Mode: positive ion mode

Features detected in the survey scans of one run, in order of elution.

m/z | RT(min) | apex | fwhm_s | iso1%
139.989 | 9.99 | 4.2e1 | 8 | -
112.962 | 9.99 | 2.4e1 | 9 | -
101.068 | 9.99 | 1.2e1 | 4 | -
184.983 | 10.00 | 2.8e1 | 3 | -
112.516 | 10.01 | 1.6e1 | 13 | -
100.009 | 10.02 | 1.5e1 | 3 | -
143.958 | 10.03 | 2.4e1 | 8 | -
154.985 | 10.04 | 2.3e1 | 4 | -
446.257 | 10.05 | 3.8e1 | 8 | -
159.963 | 10.05 | 1.6e1 | 6 | -
186.960 | 10.06 | 6.9e1 | 9 | -
100.508 | 10.07 | 3.8e1 | 65 | -
140.997 | 10.08 | 2.0e1 | 6 | -
139.991 | 10.09 | 3.2e1 | 5 | -
115.966 | 10.11 | 3.1e1 | 24 | -
182.975 | 10.12 | 3.0e1 | 4 | -
112.959 | 10.13 | 1.8e1 | 5 | -
446.249 | 10.14 | 2.4e1 | 4 | -
154.987 | 10.14 | 2.2e1 | 5 | -
159.966 | 10.16 | 1.7e1 | 3 | -
115.963 | 10.16 | 3.5e1 | 6 | -
171.997 | 10.16 | 2.3e1 | 6 | -
141.962 | 10.18 | 6.4e1 | 7 | -
184.982 | 10.18 | 3.4e1 | 9 | -
114.075 | 10.18 | 1.2e1 | 5 | -
337.235 | 10.21 | 6.7e1 | 4 | -
114.971 | 10.21 | 1.5e1 | 8 | -
303.884 | 10.21 | 1.3e1 | 7 | -
186.956 | 10.22 | 6.6e1 | 7 | -
241.885 | 10.22 | 2.9e1 | 10 | -
139.988 | 10.22 | 4.5e1 | 18 | -
346.298 | 10.23 | 4.6e1 | 6 | -
140.997 | 10.23 | 1.9e1 | 3 | -
135.119 | 10.23 | 1.6e1 | 6 | -
113.011 | 10.23 | 1.4e1 | 3 | -
112.967 | 10.24 | 2.1e1 | 3 | -
338.237 | 10.24 | 1.9e1 | 7 | -
258.886 | 10.24 | 1.5e1 | 6 | -
346.292 | 10.25 | 3.6e1 | 3 | -
115.967 | 10.25 | 3.2e1 | 6 | -
171.991 | 10.25 | 1.4e1 | 6 | -
367.149 | 10.26 | 3.6e1 | 6 | -
143.959 | 10.26 | 3.1e1 | 7 | -
700.366 | 10.27 | 3.3e1 | 6 | -
699.351 | 10.28 | 7.1e1 | 4 | -
367.146 | 10.28 | 2.9e1 | 9 | -
335.259 | 10.28 | 1.9e1 | 3 | -
243.885 | 10.28 | 1.2e1 | 6 | -
353.272 | 10.29 | 6.6e1 | 5 | -
186.958 | 10.29 | 5.6e1 | 4 | -
730.288 | 10.29 | 3.3e1 | 13 | 59
101.072 | 10.29 | 1.7e1 | 4 | -
699.360 | 10.30 | 6.9e1 | 4 | -
143.963 | 10.30 | 3.0e1 | 5 | -
694.406 | 10.31 | 3.2e1 | 6 | -
497.316 | 10.31 | 3.0e1 | 7 | -
382.266 | 10.32 | 1.5e1 | 4 | -
184.984 | 10.33 | 3.0e1 | 5 | -
367.146 | 10.33 | 2.9e1 | 9 | -
182.973 | 10.34 | 2.0e1 | 5 | -
111.983 | 10.35 | 2.8e1 | 11 | -
700.356 | 10.35 | 2.4e1 | 6 | -
261.222 | 10.35 | 1.3e1 | 5 | -
346.296 | 10.36 | 2.3e1 | 7 | -
100.011 | 10.36 | 1.4e1 | 4 | -
366.143 | 10.37 | 1.9e1 | 6 | -
184.980 | 10.38 | 3.2e1 | 7 | -
366.155 | 10.38 | 1.4e1 | 5 | -
143.959 | 10.40 | 2.8e1 | 4 | -
115.964 | 10.41 | 3.4e1 | 17 | -
172.972 | 10.41 | 1.4e1 | 3 | -
476.278 | 10.42 | 3.5e1 | 7 | -
112.956 | 10.42 | 2.0e1 | 4 | -
497.309 | 10.42 | 1.8e1 | 5 | -
335.251 | 10.43 | 2.0e1 | 4 | -
521.272 | 10.43 | 1.3e1 | 3 | -
368.143 | 10.43 | 1.1e1 | 4 | -
128.952 | 10.44 | 5.9e1 | 36 | -
140.998 | 10.44 | 1.6e1 | 5 | -
519.320 | 10.44 | 5.4e1 | 6 | -
101.072 | 10.44 | 1.2e1 | 9 | -
381.265 | 10.45 | 3.6e1 | 3 | -
143.960 | 10.45 | 2.9e1 | 8 | -
112.516 | 10.45 | 1.7e1 | 14 | -
141.958 | 10.46 | 7.0e1 | 17 | -
223.990 | 10.46 | 1.2e1 | 3 | -
241.885 | 10.47 | 4.1e1 | 11 | -
182.981 | 10.47 | 3.1e1 | 8 | -
476.269 | 10.50 | 2.8e1 | 3 | -
140.995 | 10.51 | 2.1e1 | 6 | -
366.148 | 10.52 | 1.7e1 | 5 | -
730.288 | 10.53 | 6.1e1 | 4 | -
139.987 | 10.53 | 3.8e1 | 6 | -
261.219 | 10.54 | 2.8e1 | 6 | -
732.292 | 10.54 | 1.7e1 | 4 | -
701.345 | 10.54 | 1.5e1 | 9 | -
694.399 | 10.54 | 6.9e1 | 14 | -
730.283 | 10.55 | 6.6e1 | 12 | -
731.297 | 10.56 | 4.4e1 | 6 | -
367.150 | 10.56 | 4.3e1 | 7 | -
